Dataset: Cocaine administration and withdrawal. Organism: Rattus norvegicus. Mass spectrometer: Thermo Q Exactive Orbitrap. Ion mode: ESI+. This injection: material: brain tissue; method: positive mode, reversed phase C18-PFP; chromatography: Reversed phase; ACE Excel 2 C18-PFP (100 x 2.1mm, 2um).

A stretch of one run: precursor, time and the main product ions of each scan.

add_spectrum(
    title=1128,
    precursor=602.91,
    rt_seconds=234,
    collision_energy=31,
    MZ=[593.96,592.32,586.11,585.33,584.27,582.73,575.71,573.13,435.39,434.13,303.08,302.12,301.17,300.15],
    i=[102,156,152,422,182,96,136,232,166,87,410,1000,760,96]
)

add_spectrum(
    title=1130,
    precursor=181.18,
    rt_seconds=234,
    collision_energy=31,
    MZ=[163.05,162.01,160.97,149.05,136.14,135.12,134.12,133.07],
    i=[31,34,31,96,21,281,1000,652]
)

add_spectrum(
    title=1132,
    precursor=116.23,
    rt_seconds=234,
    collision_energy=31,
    MZ=[84.02,70.11],
    i=[110,1000]
)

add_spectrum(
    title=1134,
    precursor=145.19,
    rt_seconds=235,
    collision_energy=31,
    MZ=[127.06,103.17,99.07,86.11,85.11],
    i=[491,42,38,59,1000]
)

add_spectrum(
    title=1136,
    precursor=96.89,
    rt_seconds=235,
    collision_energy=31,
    MZ=[97.09,79.05,69.19,55.19],
    i=[279,1000,779,418]
)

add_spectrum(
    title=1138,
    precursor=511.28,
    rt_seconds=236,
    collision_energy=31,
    MZ=[494.32,493.63,480.89,458.88,317.45,295.47,273.58,265.05,251.54,243.11,229.52,221.05,207.75,177.11],
    i=[1000,57,112,122,60,97,174,59,145,46,135,76,43,41]
)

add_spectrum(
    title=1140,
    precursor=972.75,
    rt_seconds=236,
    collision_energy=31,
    MZ=[945.99,907.10,904.41,903.39,885.49,871.74,866.56,862.70,798.70,790.35,772.31,754.93,731.25,688.06],
    i=[192,220,346,1000,148,417,535,218,608,395,98,715,343,140]
)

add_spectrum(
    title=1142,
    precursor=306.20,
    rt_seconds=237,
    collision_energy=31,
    MZ=[289.17,288.12,270.12,260.15,242.12,228.15,201.09,146.07],
    i=[111,1000,20,95,47,56,51,33]
)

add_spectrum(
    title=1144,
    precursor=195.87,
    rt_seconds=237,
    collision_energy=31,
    MZ=[179.11,178.09,177.07,168.12,163.98,163.17,154.16,151.09,150.12,149.08,137.12,135.12,134.10,133.15],
    i=[42,157,230,35,1000,477,101,53,145,64,45,52,45,37]
)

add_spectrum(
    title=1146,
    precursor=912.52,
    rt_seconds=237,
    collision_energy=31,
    MZ=[898.95,897.60,894.45,892.85,891.01,890.26,888.42,887.44,881.85,804.27,803.30,792.37,720.57,708.37],
    i=[270,263,252,297,219,228,346,375,169,185,470,421,228,1000]
)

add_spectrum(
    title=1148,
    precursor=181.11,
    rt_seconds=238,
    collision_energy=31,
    MZ=[163.11,162.04,161.00,148.95,135.10,134.10,133.17,132.30],
    i=[37,35,23,108,207,1000,612,56]
)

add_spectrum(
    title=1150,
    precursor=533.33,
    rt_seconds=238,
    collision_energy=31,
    MZ=[524.64,516.34,515.69,502.80,480.75,317.39,295.48,273.65,251.56,243.23,229.63,221.14,207.55,177.14],
    i=[56,1000,170,207,142,80,174,154,235,78,167,136,77,60]
)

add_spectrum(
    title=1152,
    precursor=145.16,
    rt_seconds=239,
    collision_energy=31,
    MZ=[127.08,103.16,99.05,86.12,85.12],
    i=[431,43,29,61,1000]
)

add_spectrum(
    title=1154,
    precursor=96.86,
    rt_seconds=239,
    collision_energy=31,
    MZ=[97.19,79.14,69.24,67.22,55.21],
    i=[29,926,1000,259,807]
)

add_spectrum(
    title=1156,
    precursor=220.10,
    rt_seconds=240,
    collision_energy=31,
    MZ=[203.07,202.14,201.14,192.23,191.13,189.02,187.97,178.17,177.12,176.17,175.13,173.00,127.19,126.12],
    i=[709,1000,207,65,47,32,29,36,31,28,33,38,54,279]
)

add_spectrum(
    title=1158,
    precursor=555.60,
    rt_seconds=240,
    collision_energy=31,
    MZ=[538.39,537.58,525.37,524.74,502.86,317.52,295.48,273.52,265.08,251.50,243.05,229.63,221.15,177.07],
    i=[1000,79,65,164,168,116,122,237,84,197,67,184,138,70]
)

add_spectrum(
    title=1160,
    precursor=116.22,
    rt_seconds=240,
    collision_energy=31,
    MZ=[84.06,70.10],
    i=[139,1000]
)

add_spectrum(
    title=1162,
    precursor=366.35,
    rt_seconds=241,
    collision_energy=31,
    MZ=[322.29,321.30,320.29,305.27,293.28,292.17,264.20],
    i=[73,199,1000,49,73,46,91]
)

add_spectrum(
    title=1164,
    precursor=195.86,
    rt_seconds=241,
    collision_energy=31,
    MZ=[179.11,178.05,177.04,168.20,164.00,163.19,154.14,153.12,151.13,150.09,149.10,137.07,135.15,134.16],
    i=[38,149,135,36,1000,310,112,35,49,35,44,53,57,43]
)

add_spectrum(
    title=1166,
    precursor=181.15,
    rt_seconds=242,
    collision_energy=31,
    MZ=[163.10,162.00,160.91,149.08,136.17,135.10,134.14,133.15,132.22],
    i=[48,36,27,155,24,265,1000,614,42]
)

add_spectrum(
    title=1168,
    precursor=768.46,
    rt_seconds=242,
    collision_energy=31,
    MZ=[756.62,730.43,724.99,724.32,707.18,632.38,631.34,622.47,579.16,578.04,575.35,574.72,555.36,521.46],
    i=[95,77,136,83,256,85,1000,110,119,473,99,267,149,436]
)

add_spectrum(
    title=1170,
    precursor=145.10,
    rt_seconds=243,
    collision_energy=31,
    MZ=[127.06,103.10,99.13,86.14,85.13],
    i=[509,46,36,65,1000]
)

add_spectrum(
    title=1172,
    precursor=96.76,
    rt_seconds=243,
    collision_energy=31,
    MZ=[79.16,78.11,70.28,69.15,68.10,67.10,55.16],
    i=[520,197,80,1000,80,70,863]
)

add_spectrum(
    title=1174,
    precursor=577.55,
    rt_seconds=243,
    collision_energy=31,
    MZ=[560.43,559.72,546.85,524.88,317.51,295.55,273.53,251.82,251.19,243.07,229.61,221.18,199.10,177.06],
    i=[1000,146,317,265,101,176,260,228,96,136,214,181,95,89]
)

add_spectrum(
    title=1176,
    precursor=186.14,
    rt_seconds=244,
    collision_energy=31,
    MZ=[170.00,169.09,168.19,167.11,157.07,154.00,151.09,140.24,139.11,126.19,123.13,111.10,110.10,88.09],
    i=[107,339,407,1000,168,119,76,125,107,93,78,86,945,93]
)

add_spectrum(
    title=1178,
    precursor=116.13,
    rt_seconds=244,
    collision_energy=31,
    MZ=[97.12,84.07,70.08],
    i=[22,146,1000]
)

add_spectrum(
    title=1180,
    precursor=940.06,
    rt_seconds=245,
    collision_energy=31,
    MZ=[923.67,922.54,921.31,918.50,917.41,916.41,905.26,894.37,872.13,871.32,866.71,848.66,848.05,720.33],
    i=[129,119,144,1000,238,281,107,108,110,118,130,117,93,111]
)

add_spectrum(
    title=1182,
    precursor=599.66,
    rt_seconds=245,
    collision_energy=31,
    MZ=[582.75,582.11,568.91,546.71,353.05,339.56,317.69,295.61,273.56,265.07,251.45,242.94,229.77,221.07],
    i=[389,1000,310,205,95,93,188,200,278,92,320,105,199,265]
)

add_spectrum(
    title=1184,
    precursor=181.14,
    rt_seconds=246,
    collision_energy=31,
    MZ=[163.09,162.04,160.91,149.00,135.12,134.16,133.17,132.07],
    i=[36,38,22,134,228,1000,619,28]
)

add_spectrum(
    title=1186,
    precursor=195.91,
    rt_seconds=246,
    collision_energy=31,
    MZ=[179.02,178.05,177.09,168.13,167.15,163.99,163.30,154.16,151.13,150.11,137.12,136.15,135.13,134.14],
    i=[35,135,123,43,44,1000,220,89,166,34,55,77,421,592]
)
